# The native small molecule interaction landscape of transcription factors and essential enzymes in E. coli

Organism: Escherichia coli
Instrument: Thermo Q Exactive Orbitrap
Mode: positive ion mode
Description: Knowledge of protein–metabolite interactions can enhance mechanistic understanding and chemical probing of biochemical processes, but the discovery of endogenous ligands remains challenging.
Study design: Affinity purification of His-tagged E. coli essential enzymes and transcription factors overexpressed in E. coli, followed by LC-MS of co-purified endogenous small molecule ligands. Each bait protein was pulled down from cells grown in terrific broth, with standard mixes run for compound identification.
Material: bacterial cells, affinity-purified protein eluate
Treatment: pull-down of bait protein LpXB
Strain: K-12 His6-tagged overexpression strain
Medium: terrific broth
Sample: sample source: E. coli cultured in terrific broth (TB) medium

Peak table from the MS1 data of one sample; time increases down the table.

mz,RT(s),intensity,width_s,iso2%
334.163,47,3.2e4,9,-
181.100,47,3.1e4,10,-
432.016,47,3.0e4,10,-
120.138,48,7.1e4,9,-
392.024,48,4.4e4,10,-
202.068,48,3.5e4,15,-
443.973,49,4.1e4,9,-
1013.739,69,8.4e4,8,-
120.123,71,9.9e4,7,-
881.853,71,6.5e4,7,-
332.894,72,9.1e4,12,-
118.259,72,6.5e4,8,-
265.135,73,1.0e5,7,-
436.809,73,8.0e4,15,-
203.242,75,9.6e4,19,-
265.360,78,8.4e4,6,-
554.810,78,8.0e4,14,-
566.804,78,6.3e4,5,-
118.095,81,5.8e4,8,-
211.193,82,6.9e4,8,-
160.132,82,6.0e4,7,-
164.920,82,4.8e4,45,-
108.081,85,6.8e4,16,-
162.906,86,1.1e5,42,-
260.063,86,9.8e4,24,-
282.044,87,8.7e4,45,-
344.019,87,8.0e4,21,-
1391.374,87,7.5e4,32,-
531.147,87,7.1e4,23,-
322.036,87,5.5e4,9,-
120.123,89,7.5e4,14,-
224.086,90,7.9e4,28,-
575.111,90,5.8e4,12,-
141.102,91,1.0e5,10,-
302.004,91,7.9e4,19,-
292.180,92,6.1e4,19,-
118.259,92,5.5e4,21,-
341.995,94,7.8e4,24,-
204.251,94,7.2e4,21,-
302.228,94,5.4e4,64,-
265.136,95,9.3e4,23,-
420.019,96,6.2e4,8,-
111.065,97,4.3e4,29,-
265.129,99,9.7e4,18,-
1158.719,99,3.0e4,16,-
200.219,100,3.7e4,16,-
353.206,101,5.8e4,27,-
342.885,101,4.9e4,15,-
804.754,102,5.1e4,18,-
121.130,105,3.5e4,11,-
160.133,107,8.7e4,41,-
128.914,107,4.3e4,14,-
203.241,109,9.3e4,13,-
146.153,109,5.7e4,10,-
108.081,109,3.9e4,9,-
906.771,110,5.2e4,17,-
393.027,110,3.9e4,9,-
822.791,111,4.1e4,9,-
448.860,113,3.9e4,8,-
132.138,114,4.1e4,17,-
260.885,115,6.2e4,41,-
221.891,116,7.3e4,67,-
392.829,116,3.5e4,11,-
396.847,118,9.6e4,36,-
326.858,120,6.5e4,69,-
265.366,122,1.0e5,12,-
265.136,122,1.0e5,15,-
462.818,122,5.6e4,41,-
137.115,122,4.4e4,33,-
418.855,124,4.1e4,18,-
282.021,124,3.9e4,14,-
154.922,125,8.7e4,61,-
159.149,125,6.0e4,18,-
139.987,125,5.5e4,14,-
180.901,125,4.8e4,20,-
306.857,125,3.5e4,9,-
364.148,125,3.5e4,10,-
502.811,127,5.7e4,30,-
160.901,128,1.1e5,19,-
202.216,128,8.3e4,10,-
196.070,128,7.8e4,46,-
368.006,128,6.1e4,23,-
363.183,128,5.4e4,10,-
218.045,128,4.3e4,40,-
224.912,128,4.1e4,31,-
198.039,128,4.0e4,37,-
473.969,128,3.5e4,13,-
156.954,128,2.8e4,10,-
244.025,128,2.7e4,6,-
334.873,129,9.0e4,19,-
451.988,129,4.7e4,19,-
202.083,130,6.2e4,42,-
568.782,132,5.7e4,26,-
327.855,132,3.6e4,17,-
152.070,132,3.1e4,12,-
302.034,133,9.8e4,46,-
265.359,133,8.3e4,23,-
261.883,133,6.1e4,51,-
155.920,134,8.7e4,53,-
220.894,137,6.7e4,35,-
222.961,137,4.4e4,42,-
156.917,141,2.4e4,17,-
592.828,142,4.0e4,12,-
709.185,143,6.0e4,196,-
116.107,143,3.6e4,19,-
265.366,145,9.2e4,21,-
152.070,145,3.7e4,10,-
451.987,145,3.6e4,9,-
180.901,146,3.4e4,13,-
118.259,146,2.3e4,10,-
217.047,147,9.6e4,59,-
219.085,147,2.8e4,14,-
242.028,148,8.9e4,17,-
200.980,148,5.5e4,63,-
217.084,148,3.9e4,32,-
139.987,148,3.5e4,23,-
279.084,150,7.9e4,62,-
117.986,150,2.5e4,6,-
201.069,151,4.3e4,26,-
877.817,151,3.7e4,19,-
279.264,152,2.9e4,6,-
176.057,154,4.9e4,55,-
222.889,155,3.0e4,12,-
493.407,156,8.4e4,77,-
322.171,156,4.9e4,40,-
117.959,156,4.6e4,53,-
199.073,157,9.5e4,69,-
298.017,157,6.2e4,77,-
367.148,157,4.9e4,10,-
116.107,157,3.6e4,8,-
155.154,160,9.7e4,42,-
303.103,160,5.2e4,17,-
233.043,161,5.1e4,33,-
414.032,161,4.8e4,14,-
232.044,161,3.8e4,19,-
498.014,161,3.8e4,8,-
273.035,163,3.6e4,19,-
364.189,164,6.9e4,67,-
203.243,164,6.7e4,8,-
235.335,165,8.3e4,36,-
216.050,165,8.0e4,55,-
457.996,165,4.3e4,17,-
363.197,165,3.6e4,9,-
235.140,166,7.9e4,53,-
443.973,166,4.2e4,10,-
287.064,166,4.0e4,17,-
314.902,166,3.6e4,14,-
293.172,168,9.3e4,44,-
261.073,168,7.1e4,62,-
575.111,168,4.9e4,14,-
877.817,168,3.6e4,6,-
111.092,168,3.2e4,8,-
134.117,169,4.0e4,9,-
115.964,170,8.4e4,95,-
531.148,170,4.2e4,19,-
302.228,170,3.7e4,12,-
579.933,170,3.6e4,8,-
338.009,172,7.2e4,32,-
262.042,173,2.6e4,10,-
367.148,174,4.8e4,10,-
258.023,174,3.8e4,45,-
116.962,175,8.7e4,69,-
202.083,175,5.0e4,15,-
329.246,175,4.2e4,15,-
414.032,175,4.1e4,17,-
180.101,175,3.3e4,15,-
126.127,177,9.1e4,85,-
201.069,177,4.0e4,12,-
192.052,178,6.2e4,71,-
139.987,178,3.1e4,22,-
457.996,179,4.1e4,5,-
260.063,183,4.6e4,19,-
118.094,183,4.5e4,10,-
111.092,184,3.0e4,9,-
121.130,186,2.9e4,13,-
265.366,188,1.0e5,9,-
493.407,188,6.4e4,51,-
375.139,190,2.7e4,9,-
279.264,191,3.1e4,22,-
235.332,192,8.8e4,31,-
117.959,192,5.6e4,23,-
137.115,192,5.4e4,35,-
217.084,192,4.8e4,10,-
132.138,196,6.1e4,65,-
553.129,196,5.2e4,42,-
370.042,196,5.1e4,9,-
224.881,196,4.5e4,9,-
151.131,196,3.2e4,18,-
158.985,198,5.9e4,96,-
367.148,198,3.7e4,8,-
118.259,200,3.1e4,18,-
200.219,201,4.3e4,15,-
180.101,201,4.2e4,15,-
402.295,201,4.1e4,17,-
414.033,201,4.0e4,12,-
132.157,201,3.8e4,8,-
117.986,201,3.7e4,13,-
118.020,201,3.0e4,15,-
183.185,204,7.3e4,55,-
476.007,204,3.0e4,14,-
